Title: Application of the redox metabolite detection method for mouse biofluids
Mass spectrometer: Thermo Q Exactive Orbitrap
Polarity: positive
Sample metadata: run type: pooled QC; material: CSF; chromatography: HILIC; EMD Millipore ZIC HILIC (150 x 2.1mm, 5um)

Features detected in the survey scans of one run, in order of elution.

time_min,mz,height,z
17.30,143.082,2.2e4,-
17.30,218.895,2.0e4,-
17.33,300.923,2.9e4,-
17.33,118.050,2.6e4,-
17.33,126.091,2.6e4,-
17.33,285.200,2.3e4,-
17.33,165.091,1.9e4,-
17.33,526.431,1.7e4,-
17.35,139.018,9.7e4,-
17.35,116.071,2.4e4,-
17.35,220.133,2.3e4,-
17.35,162.099,2.2e4,-
17.35,350.326,2.1e4,-
17.35,122.071,2.0e4,-
17.35,138.066,1.7e4,-
17.38,418.893,2.4e4,-
17.38,166.086,2.2e4,-
17.38,166.134,2.1e4,-
17.38,164.128,1.9e4,-
17.38,195.088,1.9e4,-
17.38,137.025,1.9e4,-
17.38,240.096,1.8e4,-
17.38,97.076,1.7e4,-
17.40,193.159,2.2e4,-
17.45,173.117,2.3e4,-
17.45,760.218,2.1e4,-
17.45,150.091,2.0e4,-
17.48,221.017,3.7e4,-
17.48,96.044,2.0e4,-
17.48,152.071,1.9e4,-
17.48,170.154,1.8e4,-
17.48,550.217,1.7e4,-
17.50,274.994,8.0e4,-
17.50,465.376,2.3e4,-
17.50,449.366,2.2e4,-
17.50,453.902,1.9e4,-
17.50,424.363,1.8e4,-
17.50,173.081,1.8e4,-
17.50,189.148,1.8e4,-
17.53,403.305,2.3e4,-
